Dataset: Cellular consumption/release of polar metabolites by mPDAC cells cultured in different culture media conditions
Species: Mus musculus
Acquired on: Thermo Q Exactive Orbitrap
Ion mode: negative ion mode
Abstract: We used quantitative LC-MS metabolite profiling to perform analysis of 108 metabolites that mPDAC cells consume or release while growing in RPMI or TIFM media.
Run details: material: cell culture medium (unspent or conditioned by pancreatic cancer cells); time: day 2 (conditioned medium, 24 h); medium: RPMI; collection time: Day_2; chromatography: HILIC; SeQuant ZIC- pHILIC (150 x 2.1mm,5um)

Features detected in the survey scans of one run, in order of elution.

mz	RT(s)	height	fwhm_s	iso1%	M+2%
258.923	366	6.8e4	37	-	-
365.970	366	6.5e4	11	-	-
262.991	366	4.9e4	13	-	-
162.961	366	4.5e4	5	-	-
291.998	367	2.3e5	9	-	-
273.987	367	1.2e5	14	-	-
190.059	367	9.2e4	14	-	-
226.077	367	7.6e4	11	-	-
131.085	367	6.7e4	8	-	-
424.039	367	6.6e4	6	-	-
283.166	367	5.5e4	11	-	-
291.002	367	5.3e4	8	-	-
335.044	367	5.1e4	5	-	-
93.040	367	4.7e4	22	-	-
272.991	367	3.9e4	9	-	-
146.693	367	3.0e4	11	-	-
214.020	368	8.0e4	20	-	-
92.045	368	6.4e4	7	-	-
217.112	368	6.0e4	12	-	-
159.469	368	5.0e4	6	-	-
92.030	368	5.0e4	11	-	-
250.852	368	4.1e4	21	-	-
271.977	368	4.1e4	6	-	-
192.003	368	4.0e4	19	-	-
395.754	368	3.4e4	15	-	-
74.843	368	2.7e4	19	-	-
192.999	369	1.2e5	21	-	-
89.003	369	1.1e5	13	-	-
638.101	369	9.4e4	8	-	-
196.010	369	6.7e4	19	-	-
216.295	369	5.4e4	11	-	-
137.992	369	4.2e4	7	-	-
188.418	369	4.1e4	18	-	-
159.587	369	3.9e4	7	-	-
158.589	369	3.8e4	13	-	-
312.355	369	3.5e4	17	-	-
173.090	369	3.4e4	19	-	-
638.234	369	3.2e4	22	-	-
227.528	369	2.9e4	15	-	-
152.923	369	2.9e4	17	-	-
74.531	369	2.8e4	21	-	-
85.182	369	2.5e4	9	-	-
118.032	370	1.9e5	18	-	-
136.108	370	9.8e4	15	-	-
179.057	370	8.6e4	12	-	-
865.162	370	6.9e4	17	-	-
90.019	370	6.9e4	15	-	-
423.934	370	5.8e4	15	-	-
384.525	370	4.8e4	18	-	-
294.402	370	4.6e4	20	-	-
211.733	370	4.0e4	15	-	-
109.239	370	3.7e4	8	-	-
436.950	370	3.6e4	18	-	-
128.692	370	3.4e4	21	-	-
329.089	370	3.1e4	9	-	-
133.802	370	3.1e4	14	-	-
179.924	370	3.0e4	22	-	-
137.969	370	2.6e4	14	-	-
72.391	370	2.6e4	13	-	-
211.010	371	1.9e5	21	-	-
320.087	371	7.7e4	13	-	-
159.590	371	5.7e4	11	-	-
80.966	371	5.1e4	19	-	-
86.160	371	4.9e4	18	-	-
469.733	371	4.9e4	11	-	-
117.035	371	4.8e4	24	-	-
350.364	371	4.7e4	26	-	-
112.041	371	4.6e4	21	-	-
210.014	371	4.6e4	22	-	-
586.756	371	4.3e4	11	-	-
245.160	371	4.0e4	20	-	-
149.316	371	3.9e4	15	-	-
135.046	371	3.7e4	20	-	-
119.313	371	3.6e4	21	-	-
237.872	371	3.1e4	22	-	-
184.969	371	3.0e4	8	-	-
75.477	371	2.7e4	13	-	-
74.187	371	2.6e4	13	-	-
80.141	371	2.6e4	20	-	-
224.024	373	2.2e5	5	-	-
159.534	373	1.3e5	4	-	-
118.993	373	7.5e4	58	-	-
553.791	373	7.1e4	7	-	-
130.102	373	6.7e4	13	-	-
523.381	373	6.5e4	20	-	-
227.034	373	5.2e4	12	-	-
195.068	373	4.4e4	8	-	-
130.073	373	4.4e4	17	-	-
423.941	373	4.2e4	20	-	-
541.275	373	4.1e4	15	-	-
144.137	373	4.1e4	14	-	-
82.636	373	4.1e4	17	-	-
287.175	373	3.9e4	13	-	-
121.884	373	3.9e4	17	-	-
798.716	373	3.8e4	11	-	-
232.614	373	3.7e4	17	-	-
176.458	373	3.5e4	18	-	-
113.000	373	3.4e4	15	-	-
205.875	373	3.4e4	12	-	-
320.558	373	3.4e4	18	-	-
